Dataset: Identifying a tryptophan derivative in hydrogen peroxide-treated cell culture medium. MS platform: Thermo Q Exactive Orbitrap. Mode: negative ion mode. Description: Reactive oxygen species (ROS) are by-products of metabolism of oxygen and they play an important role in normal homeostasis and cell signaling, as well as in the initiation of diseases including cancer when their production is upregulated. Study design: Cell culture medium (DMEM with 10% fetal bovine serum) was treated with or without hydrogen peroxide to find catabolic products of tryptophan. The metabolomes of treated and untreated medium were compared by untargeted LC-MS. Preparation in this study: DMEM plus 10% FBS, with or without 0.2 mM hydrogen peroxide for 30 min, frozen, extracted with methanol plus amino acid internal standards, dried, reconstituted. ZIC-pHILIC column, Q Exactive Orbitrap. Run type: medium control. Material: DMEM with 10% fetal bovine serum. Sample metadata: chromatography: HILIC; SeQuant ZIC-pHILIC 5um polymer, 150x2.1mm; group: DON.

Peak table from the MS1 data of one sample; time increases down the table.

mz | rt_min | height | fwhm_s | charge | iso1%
123.9010 | 4.32 | 3.8e5 | 23 | - | -
121.0284 | 4.36 | 5.4e5 | 13 | - | -
81.0447 | 4.43 | 4.8e5 | 62 | 1 | 4
82.0287 | 4.43 | 2.8e5 | 69 | - | -
106.0200 | 4.45 | 2.6e5 | 27 | - | -
121.0285 | 4.53 | 6.3e5 | 15 | 1 | 7
121.0397 | 4.64 | 1.9e6 | 18 | 1 | 6
121.0285 | 4.68 | 4.3e5 | 14 | - | -
165.0773 | 4.77 | 9.1e5 | 23 | 1 | 5
87.0440 | 5.18 | 1.0e6 | 31 | - | -
133.9907 | 5.32 | 9.3e5 | 21 | - | -
147.0666 | 5.37 | 5.1e5 | 25 | - | -
108.0192 | 5.39 | 4.0e5 | 22 | 1 | 5
90.0087 | 5.39 | 2.9e5 | 19 | - | -
106.0202 | 5.39 | 2.5e5 | 10 | - | -
68.0130 | 5.42 | 3.5e5 | 27 | - | -
154.0136 | 5.46 | 2.9e5 | 18 | 1 | 6
204.0660 | 5.53 | 2.6e5 | 20 | - | -
166.0170 | 5.64 | 9.8e6 | 23 | 1 | 4
339.9833 | 5.64 | 3.9e5 | 22 | - | -
115.0390 | 5.78 | 3.3e5 | 32 | - | -
134.0461 | 5.89 | 2.1e6 | 21 | 1 | 5
136.0185 | 6.00 | 4.8e5 | 24 | - | -
87.0077 | 6.02 | 7.8e5 | 24 | 1 | 3
281.0991 | 6.02 | 2.6e5 | 28 | - | -
132.0114 | 6.04 | 1.3e6 | 26 | 1 | 4
218.1029 | 6.10 | 4.2e6 | 31 | 1 | 9
259.1200 | 6.10 | 7.4e5 | 31 | - | -
152.0456 | 6.20 | 1.8e6 | 25 | 1 | 6
73.0283 | 6.23 | 3.2e6 | 24 | 1 | 3
108.0555 | 6.25 | 6.5e5 | 27 | - | -
110.9746 | 6.25 | 6.4e5 | 15 | - | -
124.0063 | 6.27 | 1.3e6 | 19 | 1 | 2
110.9569 | 6.42 | 2.8e5 | 15 | - | -
131.0353 | 6.46 | 9.1e5 | 31 | - | -
326.1247 | 6.54 | 4.2e5 | 28 | - | -
93.0003 | 6.54 | 3.8e5 | 17 | - | -
164.0344 | 6.68 | 1.9e6 | 7 | - | -
82.9530 | 6.68 | 8.0e5 | 16 | - | -
327.0239 | 6.68 | 4.7e5 | 13 | 1 | 8
84.9501 | 6.68 | 3.0e5 | 17 | - | -
111.0189 | 6.72 | 1.4e6 | 19 | 1 | 4
243.0620 | 6.72 | 8.8e5 | 21 | 1 | 9
112.0159 | 6.72 | 3.6e5 | 19 | - | -
120.0444 | 6.75 | 4.4e5 | 9 | - | -
408.1415 | 6.77 | 2.9e5 | 16 | 1 | 20
306.0580 | 6.82 | 1.1e6 | 18 | - | -
292.1403 | 6.82 | 9.2e5 | 27 | 1 | 11
120.0444 | 6.82 | 5.1e5 | 16 | 1 | 7
164.0707 | 6.84 | 2.0e7 | 17 | 1 | 10
174.0980 | 6.84 | 6.6e6 | 16 | - | -
173.0948 | 6.84 | 4.6e5 | 16 | - | -
147.0442 | 6.84 | 4.3e5 | 16 | 1 | 8
164.0345 | 6.88 | 2.8e6 | 20 | 1 | 8
338.0372 | 6.91 | 3.2e5 | 20 | 1 | 8
91.0290 | 6.93 | 5.9e5 | 17 | - | -
90.0266 | 7.06 | 6.1e5 | 25 | 1 | 2
172.9571 | 7.12 | 1.5e6 | 20 | - | -
187.0412 | 7.15 | 4.6e5 | 14 | 1 | 5
89.0232 | 7.17 | 1.9e7 | 25 | - | -
133.0509 | 7.21 | 3.2e5 | 12 | - | -
219.0771 | 7.21 | 2.8e5 | 19 | 1 | 12
130.0590 | 7.30 | 2.8e5 | 8 | 1 | 6
130.0861 | 7.37 | 2.7e7 | 17 | 1 | 6
131.0833 | 7.37 | 9.7e5 | 17 | - | -
137.1034 | 7.39 | 5.7e6 | 17 | - | -
302.9976 | 7.39 | 8.0e5 | 10 | 1 | 4
129.0312 | 7.41 | 3.1e7 | 19 | 1 | 5
128.0343 | 7.41 | 3.2e6 | 18 | - | -
134.0480 | 7.41 | 4.9e5 | 11 | - | -
281.0540 | 7.43 | 2.9e5 | 10 | 1 | 11
151.0133 | 7.45 | 5.1e5 | 18 | 1 | 5
214.0094 | 7.51 | 2.8e5 | 13 | 1 | 5
267.0735 | 7.58 | 5.1e5 | 18 | 1 | 10
225.9262 | 7.71 | 2.9e5 | 15 | - | -
146.9649 | 7.73 | 4.0e6 | 25 | - | -
209.9484 | 7.73 | 1.5e6 | 17 | 1 | 11
131.0833 | 7.77 | 1.0e6 | 17 | 1 | 6
278.1245 | 7.88 | 3.1e5 | 27 | 1 | 12
235.9532 | 7.93 | 8.6e5 | 41 | - | -
154.0566 | 8.03 | 4.2e6 | 16 | - | -
148.0428 | 8.03 | 3.5e6 | 16 | 1 | 7
144.0292 | 8.03 | 6.6e5 | 22 | 1 | 4
126.0186 | 8.03 | 3.2e5 | 22 | 1 | 4
203.0819 | 8.07 | 3.7e6 | 18 | 1 | 12
146.0449 | 8.07 | 1.0e6 | 19 | 1 | 5
131.0353 | 8.07 | 3.5e5 | 8 | - | -
137.0346 | 8.11 | 3.0e5 | 21 | 1 | 6
171.0655 | 8.14 | 5.1e5 | 25 | 1 | 7
154.9464 | 8.31 | 4.2e5 | 67 | - | -
126.9039 | 8.34 | 1.8e6 | 14 | - | -
172.9571 | 8.50 | 2.6e6 | 65 | - | -
131.0352 | 8.54 | 4.4e5 | 11 | - | -
92.0243 | 8.54 | 3.3e5 | 85 | - | -
133.0509 | 8.54 | 3.2e5 | 24 | - | -
121.0509 | 8.54 | 3.0e5 | 21 | 1 | 5
148.0507 | 8.54 | 2.7e5 | 27 | - | -
143.0452 | 8.72 | 5.8e5 | 16 | 1 | 5
233.0776 | 8.75 | 9.4e5 | 16 | 1 | 7
296.0735 | 8.75 | 7.3e5 | 15 | 1 | 7
100.9845 | 8.79 | 4.9e5 | 427 | - | -
116.0705 | 8.83 | 1.6e7 | 17 | 1 | 5
122.0844 | 8.85 | 3.1e6 | 16 | 1 | 0
94.9795 | 8.92 | 6.4e6 | 282 | - | -
145.0510 | 9.01 | 5.2e5 | 25 | - | -
131.0352 | 9.01 | 3.7e5 | 11 | - | -
133.0509 | 9.01 | 2.7e5 | 27 | - | -
120.0687 | 9.10 | 2.2e6 | 15 | - | -
114.0549 | 9.10 | 1.6e6 | 14 | 1 | 4
115.0520 | 9.10 | 8.6e5 | 15 | 1 | 4
163.0616 | 9.17 | 4.6e5 | 27 | - | -
121.0509 | 9.17 | 3.0e5 | 25 | - | -
148.0507 | 9.17 | 2.9e5 | 27 | - | -
136.0506 | 9.17 | 2.9e5 | 27 | - | -
122.0349 | 9.17 | 2.6e5 | 27 | - | -
131.0352 | 9.21 | 3.8e5 | 7 | - | -
383.1227 | 9.29 | 8.9e5 | 17 | 1 | 17
202.0479 | 9.29 | 7.3e5 | 26 | 1 | 9
393.1502 | 9.29 | 5.2e5 | 18 | - | -
131.0352 | 9.31 | 2.6e5 | 6 | - | -
180.0658 | 9.36 | 1.9e7 | 18 | 1 | 9
190.0931 | 9.36 | 6.7e6 | 18 | - | -
354.0319 | 9.36 | 1.7e6 | 18 | 1 | 5
364.0594 | 9.36 | 4.9e5 | 17 | 1 | 10
189.0898 | 9.36 | 4.1e5 | 17 | - | -
76.9689 | 9.49 | 2.8e5 | 244 | - | -
196.0738 | 9.54 | 5.7e5 | 12 | 1 | 5
95.9791 | 9.58 | 3.2e5 | 249 | - | -
90.9703 | 9.74 | 4.0e5 | 139 | - | -
129.0182 | 9.79 | 6.7e5 | 13 | 1 | 4
135.0288 | 9.83 | 8.1e5 | 14 | 1 | 4
245.0429 | 9.88 | 9.2e5 | 11 | 1 | 5
338.0041 | 9.93 | 5.6e5 | 8 | - | -
164.0377 | 9.95 | 4.8e6 | 13 | 1 | 5
123.9010 | 9.95 | 3.0e5 | 54 | - | -
211.0006 | 9.99 | 2.8e6 | 13 | 1 | 5
115.0026 | 10.04 | 7.3e5 | 11 | 1 | 4
215.0322 | 10.04 | 6.9e5 | 15 | 1 | 6
170.8323 | 10.06 | 3.4e6 | 12 | 1 | 4
168.8353 | 10.06 | 2.1e6 | 12 | - | -
174.8281 | 10.06 | 5.5e5 | 12 | - | -
130.9562 | 10.11 | 6.2e5 | 11 | - | -
208.9339 | 10.13 | 7.4e6 | 14 | - | -
210.9310 | 10.13 | 2.9e6 | 14 | - | -
286.9119 | 10.13 | 1.4e6 | 12 | - | -
209.9336 | 10.13 | 7.0e5 | 12 | 1 | 11
288.9090 | 10.13 | 5.7e5 | 12 | - | -
217.0479 | 10.15 | 2.5e6 | 11 | 1 | 6
232.9243 | 10.15 | 5.1e5 | 15 | - | -
181.0710 | 10.15 | 3.7e5 | 14 | 1 | 5
330.9190 | 10.18 | 1.1e6 | 16 | 1 | 20
285.0455 | 10.18 | 3.4e5 | 10 | - | -
280.1036 | 10.20 | 6.1e6 | 10 | 1 | 9
312.9084 | 10.20 | 7.4e5 | 16 | 1 | 20
285.1142 | 10.20 | 6.2e5 | 10 | 1 | 6
160.0606 | 10.20 | 5.4e5 | 10 | 1 | 5
258.9210 | 10.20 | 3.1e5 | 18 | - | -
92.9269 | 10.23 | 1.8e6 | 27 | - | -
94.9240 | 10.23 | 1.2e6 | 27 | - | -
130.8881 | 10.23 | 9.8e5 | 16 | 1 | 10
128.8910 | 10.23 | 8.5e5 | 16 | 1 | 12
146.8657 | 10.27 | 2.6e5 | 18 | - | -
106.0399 | 10.32 | 6.2e6 | 8 | 1 | 5
107.0352 | 10.32 | 1.4e6 | 6 | 1 | 3
132.0556 | 10.32 | 4.4e5 | 6 | - | -
145.0509 | 10.32 | 4.3e5 | 6 | - | -
131.0352 | 10.32 | 3.9e5 | 6 | - | -
133.0509 | 10.32 | 2.8e5 | 6 | - | -
163.0616 | 10.32 | 2.7e5 | 6 | - | -
308.0988 | 10.37 | 5.6e6 | 14 | 1 | 10
344.0755 | 10.37 | 3.8e5 | 12 | 1 | 12
198.9537 | 10.37 | 3.1e5 | 16 | - | -
319.0064 | 10.45 | 3.1e5 | 11 | - | -
215.0881 | 10.47 | 3.5e5 | 14 | - | -
74.9390 | 10.53 | 4.7e5 | 14 | - | -
318.0958 | 10.56 | 3.6e6 | 13 | 1 | 8
171.0055 | 10.56 | 2.1e6 | 13 | 1 | 3
197.0214 | 10.56 | 4.6e5 | 13 | - | -
291.9809 | 10.56 | 2.7e5 | 10 | - | -
292.0722 | 10.59 | 4.0e7 | 15 | 1 | 8
242.0796 | 10.59 | 1.8e7 | 13 | 1 | 7
549.1760 | 10.59 | 1.1e6 | 10 | 1 | 15
256.0953 | 10.59 | 5.7e5 | 13 | 1 | 7
211.0008 | 10.59 | 3.0e5 | 15 | - | -
472.1363 | 10.59 | 2.7e5 | 10 | 1 | 17
195.0503 | 10.62 | 5.1e6 | 15 | 1 | 6
96.9862 | 10.62 | 3.4e5 | 18 | - | -
292.1640 | 10.62 | 2.7e5 | 12 | - | -
215.0898 | 10.65 | 5.8e5 | 12 | - | -
299.9855 | 10.67 | 3.1e5 | 21 | - | -
112.9844 | 10.70 | 6.9e6 | 39 | - | -
83.0239 | 10.70 | 6.5e5 | 33 | - | -
129.0546 | 10.70 | 3.9e5 | 62 | 1 | 10
356.9830 | 10.70 | 3.0e5 | 16 | - | -
308.1117 | 10.72 | 3.2e6 | 12 | 1 | 11
195.9755 | 10.72 | 2.8e6 | 17 | - | -
193.9784 | 10.72 | 2.1e6 | 19 | - | -
142.9719 | 10.72 | 2.0e6 | 19 | - | -
87.9715 | 10.72 | 1.4e6 | 21 | - | -
197.9725 | 10.72 | 1.4e6 | 17 | - | -
